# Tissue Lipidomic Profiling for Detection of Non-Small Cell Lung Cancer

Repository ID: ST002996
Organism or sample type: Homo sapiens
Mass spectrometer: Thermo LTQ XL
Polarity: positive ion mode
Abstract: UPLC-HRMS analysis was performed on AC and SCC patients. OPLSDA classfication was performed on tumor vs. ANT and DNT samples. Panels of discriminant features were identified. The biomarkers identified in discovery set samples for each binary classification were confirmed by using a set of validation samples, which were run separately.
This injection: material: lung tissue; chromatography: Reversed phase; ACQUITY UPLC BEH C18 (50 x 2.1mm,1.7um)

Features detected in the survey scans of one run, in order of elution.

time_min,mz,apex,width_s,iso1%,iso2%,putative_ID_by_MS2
5.59,760.5118,1.9e7,23,50,14,
5.59,536.1648,8.0e6,15,-,-,
5.61,744.5529,8.6e7,17,50,14,
5.61,575.5027,8.5e7,16,45,9,
5.61,786.5273,1.2e7,20,51,-,
5.61,791.5778,1.1e7,7,-,-,
5.63,747.5159,2.2e7,16,43,-,
5.70,806.5695,1.0e9,14,51,19,
5.70,544.4566,1.2e8,11,34,7,
5.70,764.5527,4.8e7,16,50,-,
5.70,549.4121,1.1e7,11,35,-,
5.70,355.2836,9.4e6,10,26,-,
5.70,848.6147,9.0e6,12,52,15,
5.72,740.5215,2.8e7,15,49,-,
5.72,773.5312,1.8e7,15,40,-,
5.74,601.5183,5.8e7,13,42,11,
5.74,790.5571,4.0e7,12,52,-,
5.74,770.5682,3.5e7,12,46,12,
5.74,749.5307,9.8e6,43,44,-,
5.76,832.5840,1.9e8,11,56,17,
5.76,1194.8167,1.6e7,8,81,35,
5.78,792.5899,6.3e7,7,49,12,
5.78,858.5993,2.9e7,9,58,18,
5.78,313.2732,1.8e7,15,21,3,
5.83,121.1224,1.2e7,5,12,-,
5.83,492.4771,9.2e6,10,46,-,
5.83,510.4878,9.0e6,9,39,-,
5.83,725.5550,8.4e6,9,46,-,
5.85,339.2889,8.5e7,18,25,3,
5.85,775.5466,2.0e7,17,40,15,
5.88,792.5758,3.0e7,12,-,-,
5.90,706.5380,9.9e8,17,42,11,
5.90,704.5781,9.6e8,19,-,-,
5.90,184.0731,4.9e7,97,-,-,
5.92,703.6256,1.5e7,15,36,-,
5.92,121.1224,1.0e7,13,-,-,
5.96,703.5745,2.3e9,19,-,-,
5.96,705.5803,2.4e8,20,15,2,
6.04,536.5032,1.1e7,20,36,-,
6.04,518.4926,9.1e6,20,34,-,
6.06,862.6233,1.9e7,20,-,-,
6.14,782.5695,1.6e9,18,48,-,
6.14,863.6270,1.2e7,22,-,-,
6.14,121.1224,8.2e6,7,-,-,
6.16,729.5894,3.3e7,20,46,14,
6.16,764.5203,3.2e7,18,56,16,
6.24,808.5841,4.4e8,15,51,13,
6.26,732.5538,1.5e9,17,44,11,
6.26,790.5363,2.0e7,13,54,10,
6.26,748.5265,1.6e7,20,-,-,
6.26,722.5111,1.6e7,15,53,-,
6.28,790.5731,3.4e7,10,47,-,
6.28,337.2733,1.0e7,10,32,-,
6.28,121.1224,8.4e6,12,-,-,
6.38,836.5422,3.9e7,19,57,-,
6.40,758.5692,3.1e9,23,44,12,
6.40,834.5991,2.9e7,32,54,17,
6.53,700.5706,1.1e7,19,51,-,
6.53,854.5730,8.2e6,21,57,-,
6.57,784.5847,8.8e8,39,49,13,
6.60,121.1224,1.0e7,13,-,-,
6.64,723.5161,1.1e7,20,-,-,
6.66,705.5898,2.5e8,19,46,11,
6.66,904.5898,6.5e7,28,54,16,
6.66,551.5029,5.5e7,18,37,8,
6.66,818.6049,3.5e7,15,55,-,PC O-40:7; C48H84NO7P [M+H]+
6.66,887.5630,2.7e7,28,54,16,
6.68,627.5341,8.1e7,34,44,11,
6.68,121.1224,9.3e6,10,-,-,
6.70,740.5199,1.2e8,18,49,-,
6.72,690.5423,9.9e6,18,44,-,
6.75,766.5366,7.9e7,20,48,14,
6.75,762.5272,2.1e7,45,-,-,
6.80,577.5185,1.3e8,36,41,10,
6.84,720.5532,2.6e8,21,45,12,
6.86,766.5745,4.8e8,20,50,-,
6.86,717.5897,7.9e7,23,46,11,
6.86,763.5300,9.4e6,47,-,-,
6.94,748.5269,1.6e8,21,60,-,
6.94,792.5910,1.2e8,18,51,-,PC O-38:6; C46H82NO7P [M+H]+
6.94,812.5428,6.6e7,43,-,-,
7.00,692.5582,2.2e7,18,46,10,
7.00,816.5738,8.6e6,41,-,-,
7.04,746.5687,1.3e8,29,46,10,
7.04,796.5833,6.7e7,13,54,-,
7.04,716.5576,2.8e7,21,38,-,
7.06,716.5221,1.4e8,23,44,10,
7.06,774.5423,4.4e7,25,-,-,
7.06,775.5467,3.7e7,33,-,-,
7.06,813.5460,3.3e7,40,35,-,
7.06,838.5579,1.5e7,44,51,-,
7.08,880.5902,1.4e7,36,58,-,
7.13,742.5373,1.9e8,26,-,-,
7.15,768.5901,7.4e8,21,50,-,
7.17,610.1838,2.4e7,17,-,-,
7.20,742.5738,1.5e8,20,44,-,
7.20,743.5406,9.2e7,26,25,5,
7.20,603.5341,8.9e7,41,-,-,
7.20,612.1814,9.3e6,17,37,-,
7.22,794.6057,7.0e8,19,52,14,
7.22,605.5406,8.6e6,38,-,-,
7.24,121.1224,1.2e7,36,-,-,
7.24,611.1842,1.1e7,18,-,-,
7.30,718.5727,5.1e7,30,49,-,
7.30,604.5375,3.8e7,40,-,-,
7.30,776.5521,1.5e7,49,-,-,
7.34,572.4879,1.3e7,17,37,10,
7.36,772.5839,1.7e8,18,47,13,
7.41,810.5998,3.0e8,20,52,15,
7.41,834.5998,2.2e8,17,55,-,
7.41,788.5428,1.2e8,29,49,13,
7.41,820.6203,4.2e7,27,56,15,
7.41,798.5965,1.4e7,22,42,13,
7.49,836.6115,6.3e7,20,43,14,
7.51,780.5890,1.5e7,20,52,-,
7.52,744.5895,2.7e8,15,47,11,
7.56,770.6043,1.7e8,13,51,8,
7.56,719.6051,8.8e6,13,49,-,
7.58,663.4530,1.7e8,10,46,13,
7.58,680.4794,6.0e7,10,49,11,
7.61,724.5274,7.3e8,18,46,12,
7.61,750.5423,2.0e8,23,47,13,
7.67,520.5085,1.1e8,12,38,8,
7.69,538.5190,1.3e8,12,40,8,
7.73,734.6236,1.4e7,28,-,-,
7.79,734.6377,2.2e7,25,44,10,
7.84,734.5692,3.5e9,26,42,10,
7.84,183.6395,8.3e6,26,-,-,
7.94,814.5576,1.9e7,25,57,-,
7.96,731.6054,1.2e8,32,46,12,
8.04,760.5854,1.5e9,33,45,12,
8.07,810.6000,4.7e8,32,-,-,
8.13,811.6032,2.5e8,31,-,-,
8.13,700.5264,2.4e7,25,46,-,
8.15,792.5519,2.2e7,24,54,-,
8.19,836.6158,2.2e7,38,-,-,
8.19,783.6375,1.4e7,28,-,-,
8.23,757.6213,2.2e7,32,46,-,
8.29,768.5887,1.7e7,36,-,-,
8.30,742.5374,1.1e7,33,44,-,
8.30,121.1224,8.4e6,12,-,-,
8.36,840.5739,4.0e7,27,-,-,
8.40,727.5450,1.2e7,45,-,-,
8.42,786.6010,2.0e9,27,47,13,
8.42,121.1224,9.2e6,15,-,-,
8.46,841.5772,1.8e7,27,-,-,
8.48,786.5247,1.2e7,21,34,-,
8.52,726.5417,2.6e7,47,-,-,
8.54,809.6523,2.2e7,43,45,13,
8.54,540.5349,1.5e7,18,43,13,
8.55,786.6615,9.4e6,28,29,-,
8.57,882.6049,1.9e7,15,51,-,
8.59,865.5799,1.1e7,17,56,21,
8.63,738.5428,3.3e7,22,51,15,
8.63,820.6206,1.9e7,36,57,-,
8.63,692.5216,1.2e7,23,-,-,
8.65,718.5375,1.2e8,27,-,-,
8.65,577.5182,1.3e7,31,36,-,
8.69,796.6204,7.0e7,25,55,14,
8.73,719.5410,5.8e7,27,28,6,
8.73,733.6210,3.6e7,28,55,-,
8.73,822.6358,3.2e7,23,-,-,
8.73,579.5342,2.4e7,13,45,12,
8.73,794.5679,1.4e7,14,57,13,
8.73,704.5777,9.9e6,103,-,-,
8.73,627.5339,9.5e6,36,-,-,
8.79,769.5563,1.8e8,27,-,-,
8.84,768.5531,3.7e8,25,-,-,
8.84,605.5497,7.5e7,51,44,11,
8.84,770.5596,4.8e7,28,-,-,
8.88,718.5740,3.0e8,24,48,-,
8.94,790.5586,3.0e8,53,47,13,
8.96,837.6183,1.2e7,24,-,-,
8.98,748.5844,1.9e8,23,50,12,
8.98,744.5894,1.3e8,22,46,-,
8.98,794.6066,6.8e7,25,51,-,
8.98,121.1224,1.0e7,13,-,-,
8.98,746.6255,8.3e6,9,-,-,
9.05,812.6154,2.5e8,28,52,15,
9.05,776.5581,8.6e7,27,-,-,
9.05,684.2022,1.9e7,21,61,51,
9.07,745.6220,2.4e7,25,-,-,
9.11,777.5617,5.2e7,32,-,-,
9.19,774.5996,9.3e7,29,47,11,
9.21,744.5530,2.5e8,28,46,10,
9.21,797.6530,1.1e7,15,60,19,
9.23,720.5900,5.2e8,28,44,11,
9.29,603.5336,9.7e6,51,44,-,
9.34,746.6053,5.3e8,29,46,11,
9.34,829.6782,1.9e7,27,53,-,
9.34,634.5398,1.3e7,28,-,-,
9.36,822.6361,4.7e7,28,53,14,
9.36,816.5741,1.3e7,60,53,-,
9.40,796.6208,3.0e8,24,49,14,
9.44,770.6048,3.1e7,29,47,-,
9.46,660.5553,1.7e7,23,42,-,
9.58,703.5744,2.2e7,110,-,-,
9.59,848.6520,3.2e7,19,52,16,
9.61,758.5689,3.7e7,119,52,-,
9.61,782.5682,1.4e7,115,52,-,
9.63,800.6141,1.7e7,23,-,-,
9.65,676.5269,2.0e7,24,43,-,
9.65,827.6632,1.0e7,30,57,-,
9.65,768.5873,8.3e6,72,-,-,
9.67,794.5683,1.7e7,16,49,-,
9.67,121.1224,1.3e7,19,-,-,
9.69,838.6312,1.3e8,22,49,15,
9.77,770.5682,5.7e7,30,49,12,
9.77,799.6352,1.2e7,48,-,-,
9.85,778.5736,7.0e7,36,56,-,
9.88,121.1224,1.2e7,10,-,-,
9.90,752.5591,7.2e8,27,49,13,
9.90,702.5429,2.9e8,26,43,10,
9.90,772.6205,1.3e8,44,50,12,
9.90,611.5412,1.2e7,24,35,8,
9.90,847.6888,8.3e6,22,54,17,
9.94,732.5549,2.1e7,55,-,-,
9.94,610.5401,1.6e7,20,-,-,
10.00,734.6033,1.4e7,16,44,17,
10.02,636.5556,2.2e7,14,52,13,
10.02,733.5568,9.6e6,50,-,-,
10.04,824.6512,1.5e7,15,54,14,
10.06,121.1225,1.3e7,10,-,-,
10.16,566.5502,4.0e7,20,43,8,
10.18,548.5397,2.8e7,16,43,10,
10.19,762.6011,1.4e9,19,46,13,
10.21,755.5767,3.1e7,29,28,-,
10.25,705.5581,8.2e6,37,29,-,
10.29,759.6371,4.9e8,28,47,12,
10.29,728.5583,8.6e7,44,49,-,
10.37,788.6932,9.1e6,28,40,-,
10.41,788.6168,1.3e9,38,49,14,
10.47,796.5842,5.8e7,30,-,-,
10.47,814.6767,2.1e7,38,16,-,
10.48,811.6685,6.3e8,41,55,15,
10.52,785.6525,1.8e8,44,51,-,
10.52,797.5876,2.9e7,28,33,7,
10.52,734.6039,1.1e7,34,-,-,
10.56,121.1224,1.3e7,30,-,-,
10.60,787.6596,2.6e7,55,-,-,
10.68,814.6314,8.4e7,47,-,-,
10.68,730.5732,2.0e7,30,48,14,
10.68,121.1224,1.4e7,8,-,-,
10.68,816.6371,1.2e7,44,-,-,
10.74,798.6349,1.5e7,50,-,-,
10.76,815.6344,4.1e7,45,-,-,
10.76,778.5736,3.0e7,39,-,-,
10.85,779.5772,1.5e7,29,-,-,
10.85,837.6834,1.1e7,48,-,-,
10.85,840.6460,1.0e7,78,66,-,
11.05,776.6149,2.3e7,57,50,-,
11.05,720.5529,1.7e7,32,43,12,
11.05,766.5740,1.0e7,79,-,-,
11.09,716.5580,1.5e7,27,-,-,
11.18,746.5697,5.2e8,27,47,13,
11.18,605.5495,2.3e7,56,51,12,
11.24,686.5713,1.2e7,23,50,-,
11.34,824.6517,5.1e7,26,50,15,
11.36,761.6514,4.8e7,27,52,13,
11.36,844.6053,3.6e7,33,53,16,
11.44,799.6682,1.6e8,48,52,15,
11.44,772.5836,2.0e7,55,45,-,
11.48,818.5897,4.9e7,34,50,15,
11.48,848.6518,1.1e7,38,-,-,
11.54,814.6860,3.6e7,26,28,6,
11.63,831.6941,1.1e8,27,52,17,
11.65,121.1225,1.7e7,62,-,-,
11.67,773.6529,1.2e8,26,49,12,
11.71,780.5896,1.5e8,28,51,-,
11.77,802.6306,1.3e7,35,50,13,
11.81,825.6837,2.1e7,26,52,17,
11.85,805.6783,1.8e7,33,54,15,
11.87,758.2211,2.5e7,25,72,54,
11.95,748.6209,2.0e8,33,47,12,
11.97,851.6708,2.8e7,32,-,-,
12.05,850.6674,4.8e7,35,-,-,
12.05,852.6745,9.0e6,30,-,-,
12.07,829.6784,4.8e7,39,51,-,
12.17,774.6338,9.5e7,31,50,12,
12.18,824.6518,6.1e7,29,49,-,
12.21,662.5714,2.4e8,27,-,-,
12.21,341.3047,2.0e7,27,24,4,
12.22,664.5777,2.8e7,22,-,-,
12.22,804.6665,8.2e6,28,-,-,
12.24,782.6032,3.4e7,33,51,-,
12.24,645.5447,1.6e7,25,51,13,
12.30,663.5746,1.1e8,27,-,-,
12.30,667.5265,6.0e7,36,43,-,
12.30,803.6634,1.7e7,34,-,-,
12.30,683.5005,1.5e7,39,49,-,
12.30,612.5558,1.4e7,22,37,9,
12.30,617.5110,1.3e7,34,48,-,
12.30,688.5865,1.0e7,25,52,16,
12.32,876.6832,7.9e7,26,57,17,
12.44,704.5580,2.8e7,26,45,-,
12.46,806.6051,1.7e7,32,56,17,
12.50,663.4531,9.2e6,114,-,-,
12.54,826.6657,3.3e7,29,56,14,
12.54,338.3414,2.7e7,106,-,-,
12.54,384.3469,1.3e7,74,-,-,
12.58,1134.7868,8.5e6,26,-,-,
12.66,730.5742,2.0e8,26,46,12,
12.67,800.6499,2.6e7,21,-,-,
12.71,121.1224,1.9e7,87,-,-,
12.75,801.6529,1.4e7,48,27,-,
12.77,643.5266,1.1e7,31,41,-,
12.77,1108.7712,9.8e6,22,64,26,
12.83,852.6824,2.3e7,19,60,20,
12.83,638.5712,2.0e7,42,45,-,
12.83,756.5893,1.4e7,58,49,-,
12.89,835.6651,3.5e7,18,54,16,
12.93,813.7472,1.3e7,38,50,-,
12.97,817.6949,9.5e6,34,-,-,
13.01,813.6844,2.2e9,39,49,13,
13.17,790.6304,3.9e7,26,48,13,
13.21,972.7329,1.7e7,22,64,24,
13.23,733.5916,9.2e6,22,-,-,
13.25,594.5815,2.0e7,21,46,17,
13.27,787.6691,1.5e9,21,48,13,
13.27,576.5708,1.5e7,18,-,-,
13.30,839.6990,6.2e7,18,54,15,
13.30,816.6465,1.9e7,23,61,19,
13.30,787.7294,8.9e6,21,36,-,
13.34,646.6125,8.2e7,15,44,-,
13.36,628.6018,4.0e7,15,49,-,
13.36,620.5970,3.2e7,14,48,11,
13.36,602.5864,1.7e7,15,46,-,
13.38,647.4580,1.2e8,12,48,11,
13.40,664.5866,1.0e7,12,45,-,
13.44,842.6619,9.8e6,21,48,17,
13.46,810.6811,4.9e7,9,47,-,
13.46,748.6202,1.8e7,15,44,12,
13.46,662.5708,1.5e7,15,43,-,
13.46,792.6691,1.2e7,9,58,16,
13.46,902.6989,1.0e7,10,68,-,
13.48,774.5996,3.0e7,10,46,16,
13.48,800.6154,1.4e7,16,52,15,
13.51,816.7009,1.3e8,9,28,6,
13.51,784.6653,4.8e7,9,48,15,
13.51,872.6362,2.0e7,15,62,18,
13.51,824.6147,1.5e7,9,58,-,
13.51,763.6033,1.3e7,31,26,-,
13.51,766.6543,1.3e7,9,46,15,
13.51,746.6047,9.3e6,32,49,-,
13.51,774.6366,8.9e6,17,57,-,
13.53,788.6169,3.8e7,32,-,-,
13.53,876.6828,1.9e7,11,62,-,
13.53,759.6370,1.2e7,31,-,-,
13.53,787.6002,8.5e6,35,-,-,
13.55,827.6994,1.4e8,11,56,16,
13.55,846.6209,1.1e8,12,53,16,
13.55,790.6861,8.7e7,9,28,3,
13.55,690.6023,1.3e7,9,43,14,
13.57,812.6705,9.0e6,31,-,-,
13.61,801.6847,1.0e9,11,50,14,
13.63,833.7090,5.2e7,11,52,15,
13.63,832.2395,1.8e7,9,76,70,
13.65,878.6986,1.1e8,10,56,17,
13.65,776.6517,3.1e7,11,48,17,
13.65,608.5970,9.1e6,11,43,10,
13.66,616.6022,1.1e7,15,52,-,
13.68,852.6830,7.7e7,10,48,-,PC O-42:4; C50H94NO7P [M+H]+
13.68,634.6128,2.1e7,15,49,-,
13.68,904.7140,1.5e7,20,61,22,
13.72,831.6936,6.7e7,10,49,-,
13.72,834.6365,1.9e7,8,42,-,
13.72,811.6677,1.5e7,18,-,-,
13.73,854.6982,7.8e7,9,57,17,
13.73,758.6047,3.0e7,10,44,-,
13.73,640.5870,2.5e7,8,42,8,
13.73,808.6206,1.6e7,10,44,-,
13.73,732.5888,1.3e7,10,50,-,
13.75,1136.8027,3.4e7,7,66,25,
13.75,789.6202,1.9e7,32,-,-,
13.75,784.6205,1.8e7,10,44,10,
13.77,828.6840,3.4e7,11,63,-,
13.77,798.6810,3.2e7,7,47,13,
13.77,663.4530,2.4e7,15,51,10,
13.79,844.6775,1.6e7,7,49,16,
13.79,810.6355,1.5e7,7,33,-,
13.79,632.6326,1.3e7,6,50,14,
13.79,606.6179,1.1e7,6,50,-,
13.79,860.6357,8.0e6,6,58,-,
13.81,841.7147,1.9e8,6,52,14,
13.81,670.6098,1.1e7,5,44,-,
13.81,870.6929,1.0e7,6,58,19,
13.85,648.6283,2.6e8,16,46,-,
13.85,630.6176,1.4e8,16,48,-,
13.85,974.7488,1.7e7,12,54,18,
13.87,815.6998,3.1e9,14,50,14,
13.89,184.0732,4.8e7,19,-,-,
13.92,622.6127,1.4e8,12,44,10,
13.92,816.7355,9.4e6,9,-,-,
13.94,604.6021,7.9e7,12,42,-,
13.94,837.6817,2.4e7,31,52,-,
13.94,103.1121,9.0e6,17,-,-,
13.98,121.1224,3.4e7,44,-,-,
14.00,802.6306,2.4e7,11,52,15,
14.00,760.6447,8.5e6,12,42,11,
14.04,812.6971,8.5e7,10,-,-,
